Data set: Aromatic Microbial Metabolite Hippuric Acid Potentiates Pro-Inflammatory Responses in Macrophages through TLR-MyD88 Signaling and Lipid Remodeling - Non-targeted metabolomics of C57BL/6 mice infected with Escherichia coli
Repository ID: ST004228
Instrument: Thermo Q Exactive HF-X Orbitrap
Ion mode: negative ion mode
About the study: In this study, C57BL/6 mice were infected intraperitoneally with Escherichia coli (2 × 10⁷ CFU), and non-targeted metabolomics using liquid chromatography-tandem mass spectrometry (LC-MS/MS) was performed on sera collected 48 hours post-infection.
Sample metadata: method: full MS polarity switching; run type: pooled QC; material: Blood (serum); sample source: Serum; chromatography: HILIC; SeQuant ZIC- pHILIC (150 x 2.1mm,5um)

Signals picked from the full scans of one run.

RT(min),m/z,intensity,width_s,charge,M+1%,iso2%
4.23,135.0662,1.1e6,4,-,-,-
4.23,280.2363,7.9e5,30,-,-,-
4.25,138.0195,3.6e6,17,-,-,-
4.25,157.1233,3.5e6,17,-,-,-
4.25,112.9855,2.8e6,7,1,4,-
4.25,89.0195,5.7e5,20,-,-,-
4.27,116.0352,3.5e6,4,-,-,-
4.29,143.1076,3.9e6,6,-,-,-
4.29,249.0074,6.6e5,20,-,-,-
4.29,695.4286,4.7e5,27,1,42,-
4.31,221.0123,4.6e5,7,-,-,-
4.31,819.5600,2.8e5,16,1,46,-
4.31,301.0565,2.7e5,21,-,-,-
4.31,239.0597,2.1e5,30,-,-,-
4.33,160.0614,2.2e6,12,-,-,-
4.33,89.0173,9.0e5,12,-,-,-
4.33,89.0292,5.5e5,21,-,-,-
4.33,74.0247,2.9e5,18,-,-,-
4.33,146.0458,2.6e5,25,-,-,-
4.33,236.0049,2.5e5,46,-,-,-
4.35,129.0192,2.4e6,6,-,-,-
4.35,73.0294,1.7e6,4,-,-,-
4.35,84.0091,1.4e6,28,-,-,-
4.35,187.0070,4.8e5,20,-,-,-
4.37,115.0763,3.6e6,25,-,-,-
4.37,188.0612,5.7e5,17,-,-,-
4.37,192.0335,3.8e5,27,-,-,-
4.37,196.0251,3.7e5,116,-,-,-
4.38,189.0575,2.4e6,15,1,9,-
4.38,818.5570,4.6e5,33,-,-,-
4.38,129.0305,3.0e5,33,-,-,-
4.40,89.0310,8.5e5,18,-,-,-
4.40,117.0920,2.3e5,39,-,-,-
4.42,219.1754,4.2e6,82,-,-,-
4.42,87.0452,3.7e6,11,-,-,-
4.42,157.1233,3.5e6,11,-,-,-
4.44,143.1076,3.8e6,11,-,-,-
4.44,101.0607,3.6e6,39,-,-,-
4.44,73.0295,1.8e6,6,-,-,-
4.44,85.0295,1.3e6,45,-,-,-
4.44,92.0434,4.7e5,18,-,-,-
4.44,89.0144,2.1e5,15,-,-,-
4.46,89.0312,8.7e5,4,-,-,-
4.46,197.0315,4.4e5,12,-,-,-
4.46,72.9931,3.6e5,18,-,-,-
4.46,500.2785,3.0e5,17,1,39,-
4.46,235.0395,2.8e5,18,-,-,-
4.48,191.0197,3.4e6,17,-,-,-
4.48,514.2847,1.2e6,30,1,32,6
4.48,71.0138,9.7e5,16,-,-,-
4.50,129.0192,2.9e6,13,-,-,-
4.50,73.0294,1.9e6,11,-,-,-
4.50,128.0352,1.6e6,4,-,-,-
4.50,69.0345,4.4e5,16,-,-,-
4.50,85.9997,3.9e5,114,-,-,-
4.50,524.2786,3.2e5,17,-,-,-
4.50,177.0224,2.3e5,18,-,-,-
4.52,85.0295,1.5e6,4,-,-,-
4.52,76.9700,8.1e5,48,-,-,-
4.52,172.9912,6.2e5,13,-,-,-
4.52,265.1479,4.2e5,116,-,-,-
4.52,628.3266,4.2e5,25,-,-,-
4.52,238.0436,3.2e5,22,-,-,-
4.52,172.9578,2.9e5,31,-,-,-
4.52,583.3451,2.3e5,25,-,-,-
4.53,191.0197,3.9e6,6,-,-,-
4.53,138.0195,3.7e6,8,-,-,-
4.53,233.0838,2.1e6,20,-,-,-
4.53,239.0400,1.2e6,24,-,-,-
4.53,232.0874,5.7e5,18,-,-,-
4.53,197.0314,4.8e5,7,-,-,-
4.53,179.0561,2.8e5,17,-,-,-
4.53,280.1290,2.7e5,15,-,-,-
4.53,476.2784,2.3e5,18,-,-,-
4.53,317.0174,2.3e5,36,-,-,-
4.53,171.0429,2.1e5,17,-,-,-
4.55,335.0793,4.7e5,19,-,-,-
4.55,181.0717,4.1e5,13,-,-,-
4.55,137.0355,2.3e5,22,-,-,-
4.55,481.2362,2.2e5,20,-,-,-
4.55,379.1419,2.1e5,15,-,-,-
4.55,522.3568,2.0e5,20,-,-,-
4.59,87.0088,1.9e6,12,-,-,-
4.59,279.1256,1.9e6,16,-,-,-
4.59,234.9916,3.0e5,19,-,-,-
4.59,192.0231,2.5e5,37,-,-,-
4.59,137.0226,2.2e5,117,-,-,-
4.61,237.0915,1.2e6,31,-,-,-
4.61,278.1293,5.5e5,15,-,-,-
4.61,518.3255,3.4e5,33,-,-,-
4.61,464.2785,3.1e5,26,-,-,-
4.63,143.1076,3.9e6,9,-,-,-
4.63,157.1233,3.1e6,11,-,-,-
4.63,129.0192,3.0e6,8,-,-,-
4.63,135.9709,4.8e5,116,-,-,-
4.63,164.0577,3.4e5,12,-,-,-
4.63,457.2362,2.2e5,22,-,-,-
4.65,434.2395,2.7e5,25,-,-,-
4.65,161.0626,2.4e5,22,-,-,-
4.67,387.1218,3.4e5,17,-,-,-
4.67,137.9865,3.2e5,45,-,-,-
4.67,147.0298,2.3e5,27,-,-,-
4.67,78.9590,2.1e5,18,-,-,-
4.68,191.0198,4.0e6,18,-,-,-
4.68,73.0295,1.9e6,4,-,-,-
4.68,306.0580,7.5e5,13,-,-,-
4.68,410.2395,3.7e5,30,-,-,-
4.68,107.0502,2.4e5,33,-,-,-
4.70,138.0196,3.6e6,10,-,-,-
4.70,89.0310,6.5e5,7,-,-,-
4.70,79.9573,2.4e5,9,-,-,-
4.70,128.0322,2.0e5,10,-,-,-
4.72,155.0098,2.6e6,9,-,-,-
4.72,151.0400,5.1e5,83,-,-,-
4.72,279.0390,3.5e5,17,-,-,-
4.76,87.0452,3.1e6,6,-,-,-
4.76,73.0295,1.7e6,4,-,-,-
4.76,399.0794,2.3e5,16,-,-,-
4.78,147.0662,3.3e5,42,-,-,-
4.78,110.0247,3.1e5,21,-,-,-
4.80,129.0193,2.7e6,10,-,-,-
4.80,134.0490,4.3e5,12,-,-,-
4.81,245.0779,1.0e6,19,-,-,-
4.81,105.0556,3.0e5,198,-,-,-
4.83,76.9700,8.4e5,25,-,-,-
4.83,495.1180,4.2e5,13,1,27,-
4.83,454.1505,2.8e5,21,1,26,-
4.83,341.0799,2.6e5,15,-,-,-
4.85,87.0452,3.5e6,56,-,-,-
4.85,369.0611,3.1e6,16,1,12,5
4.85,372.1049,1.7e6,21,1,17,-
4.85,87.0088,1.5e6,34,1,4,-
4.87,155.0098,3.2e6,13,-,-,-
4.87,79.9574,4.6e5,8,-,-,-
4.87,336.0794,2.7e5,29,-,-,-
4.89,84.0091,1.3e6,11,-,-,-
4.89,339.1232,4.0e5,46,-,-,-
4.89,144.1110,3.8e5,180,-,-,-
4.91,217.0526,2.1e5,13,-,-,-
4.93,112.9856,3.3e6,15,-,-,-
4.93,144.0302,1.3e6,43,1,6,-
4.93,197.0316,2.2e5,16,-,-,-
4.95,135.0312,1.3e6,6,-,-,-
4.95,106.9808,2.4e5,25,-,-,-
4.96,129.0193,2.3e6,8,-,-,-
4.96,116.9285,1.1e6,24,-,-,-
4.96,126.0196,4.8e5,42,-,-,-
4.96,79.9574,4.6e5,13,-,-,-
4.96,294.9934,4.6e5,59,-,-,-
4.96,299.0078,2.5e5,15,-,-,-
4.96,125.9907,2.1e5,25,-,-,-
4.98,119.0349,1.6e6,48,1,6,-
4.98,89.0268,4.7e5,13,-,-,-
4.98,121.0255,2.6e5,17,-,-,-
5.00,89.0315,4.9e5,11,-,-,-
5.00,110.0359,2.6e5,17,-,-,-
5.02,157.1233,3.3e6,20,-,-,-
5.06,146.0458,1.4e6,7,-,-,-
5.08,89.0175,2.9e5,4,-,-,-
5.10,115.0764,3.7e6,24,-,-,-
5.10,135.0312,2.7e6,11,1,5,-
5.10,116.9285,8.7e5,38,-,-,-
5.11,193.0717,2.0e6,11,-,-,-
5.11,249.0075,8.6e5,21,1,9,10
5.13,112.9856,3.3e6,14,-,-,-
5.13,90.0279,1.9e6,6,-,-,-
5.15,196.0728,1.7e6,14,-,-,-
5.15,84.0091,1.3e6,7,-,-,-
5.15,79.9574,2.8e5,14,-,-,-
5.17,143.1077,4.0e6,24,-,-,-
5.17,138.0196,3.9e6,48,-,-,-
5.17,157.1234,3.5e6,8,-,-,-
5.17,135.0663,3.1e6,11,-,-,-
5.17,121.0295,3.1e6,10,-,-,-
5.17,193.0718,1.9e6,14,1,7,-
5.21,174.0989,1.1e6,6,-,-,-
5.23,76.9700,9.6e5,20,-,-,-
5.23,150.0172,2.6e5,46,-,-,-
5.23,128.0325,2.1e5,19,-,-,-
5.25,146.0458,3.3e6,11,-,-,-
5.25,139.0229,2.5e5,179,-,-,-
5.26,121.0294,2.9e6,21,-,-,-
5.28,302.0006,2.3e5,32,-,-,-
5.30,187.0724,1.8e6,6,-,-,-
5.30,84.0091,1.4e6,9,1,5,-
5.32,191.0200,2.1e6,8,-,-,-
5.32,129.0920,1.6e6,19,-,-,-
5.32,93.0189,2.0e5,61,-,-,-
5.34,112.9856,2.7e6,8,-,-,-
5.34,85.0295,1.1e6,87,-,-,-
5.34,131.0349,4.9e5,27,-,-,-
5.36,143.1077,3.7e6,17,-,-,-
5.40,103.0400,3.4e6,8,-,-,-
5.40,135.0662,2.5e6,17,-,-,-
5.40,307.0843,4.7e5,14,1,12,-
5.40,149.0454,3.3e5,56,-,-,-
5.41,189.0405,1.7e6,18,-,-,-
5.41,76.9700,7.7e5,7,-,-,-
5.41,164.0754,2.5e5,15,-,-,-
5.43,84.0091,1.4e6,9,-,-,-
5.43,173.0955,4.4e5,20,-,-,-
5.43,213.0153,2.9e5,16,-,-,-
5.45,147.0451,1.1e6,12,1,9,-
5.45,123.9020,2.1e5,56,-,-,-
5.47,115.0764,3.4e6,19,-,-,-
5.49,191.0197,2.4e6,35,-,-,-
5.49,170.9968,7.6e5,116,-,-,-
5.49,247.0631,3.1e5,17,-,-,-
5.49,147.0491,2.0e5,39,-,-,-
5.51,87.0088,9.0e5,12,-,-,-
5.51,164.0676,2.8e5,11,-,-,-
5.53,157.1233,3.2e6,17,-,-,-
5.53,189.0404,1.8e6,11,1,8,-
5.53,89.0259,3.8e5,20,-,-,-
5.53,231.0987,2.4e5,45,-,-,-
5.55,194.9058,3.9e5,28,-,-,-
5.55,372.9709,2.7e5,42,-,-,-
5.55,98.0247,2.2e5,77,-,-,-
5.57,146.0458,3.4e6,5,-,-,-
5.57,196.0727,2.7e6,34,1,11,-
5.58,129.0193,2.3e6,37,-,-,-
5.58,172.9578,3.5e5,34,-,-,-
5.60,164.0686,2.0e5,6,-,-,-
5.62,121.0294,2.8e6,14,-,-,-
5.62,336.8985,2.4e5,33,1,23,-
5.64,73.0295,1.8e6,32,-,-,-
5.64,76.9700,9.2e5,7,-,-,-
5.64,213.0154,3.0e5,34,-,-,-
5.64,147.0298,2.8e5,32,-,-,-
5.64,217.0830,2.6e5,41,-,-,-
5.66,103.0400,2.3e6,14,-,-,-
5.68,78.9189,3.1e6,6,-,-,-
5.68,165.0749,2.1e6,9,-,-,-
5.68,110.0359,3.1e5,17,-,-,-
5.68,187.0420,2.6e5,6,-,-,-
5.70,226.0834,4.7e5,17,-,-,-
5.73,140.9192,2.5e6,6,-,-,-
5.73,324.9864,3.6e5,15,-,-,-
5.73,147.0297,2.4e5,7,-,-,-
5.75,130.0872,8.7e5,6,-,-,-
5.77,129.0921,1.5e6,27,-,-,-
5.77,322.9885,4.0e5,17,-,-,-
5.77,185.1547,4.0e5,215,1,14,-
5.79,87.0451,2.6e6,8,-,-,-
5.79,178.0721,1.8e6,7,-,-,-
5.81,75.0088,3.6e6,17,-,-,-
5.83,143.1077,3.6e6,54,-,-,-
5.88,138.0196,3.8e6,29,-,-,-
5.88,157.1233,3.4e6,19,-,-,-
5.88,115.0764,3.0e6,13,-,-,-
5.88,87.0452,2.6e6,11,-,-,-
5.88,116.0716,2.1e6,8,-,-,-
5.88,112.9856,2.0e6,7,-,-,-
5.88,73.0295,1.8e6,15,-,-,-
5.88,84.0091,1.5e6,28,-,-,-
5.88,102.0560,8.8e5,54,-,-,-
5.90,76.9700,8.4e5,9,-,-,-
5.92,252.9355,7.2e5,35,1,8,97
5.94,103.0400,2.5e6,12,-,-,-
5.94,180.8421,3.2e5,28,-,-,-
5.94,145.0618,2.8e5,46,-,-,-
6.00,266.9987,2.4e6,24,1,8,96
6.00,84.0091,1.5e6,4,1,4,-
6.00,178.8441,2.9e5,27,-,-,-
6.02,116.0717,3.3e6,12,1,4,-
6.02,129.0194,1.7e6,9,-,-,-
6.02,169.8496,3.5e5,44,-,-,-
6.03,101.0608,2.9e6,15,-,-,-
6.05,202.1086,5.8e5,19,-,-,-
6.05,195.9979,2.5e5,20,-,-,-
6.05,166.0511,2.1e5,46,-,-,-
6.07,84.0091,1.6e6,4,-,-,-
6.07,80.9160,5.6e5,8,-,-,-
6.07,158.1186,2.8e5,20,-,-,-
6.09,76.9701,8.6e5,19,-,-,-
6.09,264.1090,6.0e5,19,-,-,-
6.09,160.0979,3.2e5,20,-,-,-
6.11,164.0718,2.9e6,10,-,-,-
6.11,121.0295,2.7e6,17,-,-,-
6.11,204.0878,2.8e5,20,-,-,-
6.11,197.9959,2.7e5,19,-,-,-
6.11,269.9620,2.1e5,30,-,-,-
6.11,136.1010,2.1e5,32,-,-,-
6.13,115.0764,3.1e6,9,-,-,-
6.13,167.8515,2.9e5,43,-,-,-
6.15,272.9441,3.3e6,13,-,-,-
6.15,87.0452,2.5e6,11,-,-,-
6.15,75.0088,2.2e6,8,-,-,-
6.15,102.0560,9.6e5,39,-,-,-
6.15,271.9600,2.8e5,26,-,-,-
6.15,300.9928,2.3e5,19,-,-,-
6.15,182.8249,2.2e5,31,-,-,-
6.17,138.0196,3.7e6,18,-,-,-
6.17,270.9461,3.6e6,30,-,-,-
6.17,290.0069,4.7e5,39,-,-,-
6.17,302.9909,2.2e5,18,-,-,-
6.18,157.1234,3.4e6,22,-,-,-
6.18,221.0667,1.1e6,44,-,-,-
6.18,169.0982,9.9e5,155,-,-,-
6.20,199.0378,3.2e6,19,-,-,-
6.20,206.0459,7.7e5,30,-,-,-
6.20,292.0049,4.6e5,37,-,-,-
6.20,100.9856,2.7e5,169,-,-,-
6.20,287.1362,2.2e5,27,-,-,-
6.22,272.9441,3.7e6,18,-,-,-
6.22,121.0295,2.6e6,24,-,-,-
6.22,75.0088,2.1e6,20,-,-,-
6.22,285.9721,3.9e5,19,-,-,-
6.22,287.9702,3.7e5,18,-,-,-
6.24,101.0608,2.7e6,10,-,-,-
6.24,171.1391,1.6e6,16,-,-,-
6.24,112.9858,1.5e6,8,-,-,-
6.24,271.9495,2.0e5,30,-,-,-
6.26,129.0194,2.0e6,12,-,-,-
6.30,115.0764,2.8e6,25,-,-,-
6.30,191.0197,1.8e6,7,-,-,-
6.32,152.9958,2.1e6,26,-,-,-
6.32,187.0725,1.9e6,11,-,-,-
6.32,267.0736,6.5e5,15,1,10,-
6.32,273.9474,2.6e5,29,-,-,-
6.33,173.0567,1.0e6,7,1,8,-
6.35,157.1234,3.1e6,20,-,-,-
6.35,230.9524,1.7e6,17,1,5,93
6.35,174.9567,2.8e5,29,-,-,-
6.37,168.0501,5.6e5,188,-,-,-
6.37,212.0024,2.5e5,8,-,-,-
6.41,129.0194,2.3e6,20,-,-,-
6.41,96.9697,8.6e5,114,-,-,-
6.43,91.0221,4.2e6,8,-,-,-
6.43,191.0199,2.2e6,8,-,-,-
6.43,129.0921,1.3e6,23,-,-,-
6.45,101.0608,2.5e6,7,-,-,-
6.45,76.9701,9.8e5,5,-,-,-
6.45,95.9801,8.8e5,180,-,-,-
6.45,96.9774,6.3e5,166,-,-,-
6.45,172.9579,5.2e5,27,-,-,-
6.45,152.0232,2.7e5,17,-,-,-
6.45,130.0902,2.2e5,15,-,-,-
6.47,138.0196,3.6e6,10,-,-,-
6.47,244.9854,1.7e6,18,1,7,-
6.47,242.9874,1.7e6,18,-,-,-
6.47,171.1391,1.4e6,21,-,-,-
6.47,345.0124,4.2e5,16,-,-,-
6.47,223.0282,2.9e5,14,-,-,-
6.48,167.0576,5.8e5,179,1,15,-
6.48,327.1298,3.1e5,8,-,-,-
6.48,185.0432,2.1e5,12,-,-,-
6.50,179.0211,9.3e5,16,1,10,-
6.50,136.0403,4.5e5,16,-,-,-
6.50,113.0244,3.4e5,23,-,-,-
6.54,101.0608,2.6e6,17,-,-,-
6.54,84.0091,1.5e6,11,-,-,-
6.54,73.0295,1.4e6,5,1,4,-
6.54,123.9020,2.3e5,19,-,-,-
6.58,134.8946,1.1e6,6,-,-,-
6.60,98.9668,3.8e6,7,-,-,-
6.60,121.0294,2.4e6,7,-,-,-
6.60,208.9346,1.8e6,8,-,-,-
6.60,76.9700,9.7e5,11,-,-,-
6.62,154.0575,1.2e6,6,-,-,-
6.62,179.0211,1.1e6,6,-,-,-
6.62,657.3226,4.7e5,9,1,27,-
6.62,216.0990,3.9e5,23,-,-,-
6.62,328.1571,3.1e5,9,2,33,-
6.63,138.0196,3.5e6,10,-,-,-
6.63,143.1077,2.8e6,7,-,-,-
6.63,84.0091,1.6e6,10,-,-,-
6.65,115.0764,2.7e6,7,-,-,-
6.69,152.9958,2.2e6,6,-,-,-
6.69,134.8946,1.8e6,7,-,-,-
6.71,154.0576,2.0e6,6,-,-,-
6.71,303.0116,2.5e5,24,-,-,-
6.71,199.0976,2.2e5,25,-,-,-
6.73,147.0299,8.9e5,32,-,-,-
6.73,258.0750,3.2e5,12,-,-,-
6.73,137.0356,2.2e5,39,-,-,-
6.75,191.0198,3.4e6,19,1,6,-
6.75,129.0193,2.5e6,7,-,-,-
6.75,121.0295,2.4e6,14,-,-,-
6.75,115.0764,2.3e6,56,-,-,-
6.75,302.0069,3.9e5,17,-,-,-
6.77,154.0576,2.0e6,8,-,-,-
6.77,308.0777,5.3e5,20,1,18,-
6.77,372.9709,4.7e5,42,-,-,-
6.77,165.0193,3.4e5,61,-,-,-
6.79,78.9189,3.2e6,14,-,-,-
6.79,134.8949,2.4e6,7,-,-,-
6.79,154.0370,7.9e5,18,-,-,-
6.79,300.0089,4.0e5,19,-,-,-
6.79,330.8616,3.6e5,23,1,18,-
6.80,91.0221,3.8e6,16,-,-,-
6.80,254.8822,2.1e6,21,-,-,-
6.80,252.8843,1.9e6,23,-,-,-
6.80,84.0091,1.5e6,8,-,-,-
6.80,76.9701,1.0e6,23,-,-,-
6.80,137.9866,4.9e5,41,-,-,-
6.80,332.8596,4.0e5,21,-,-,-
6.80,260.1141,2.9e5,9,-,-,-
6.80,137.0356,2.5e5,10,-,-,-
6.80,255.8818,2.1e5,19,-,-,-
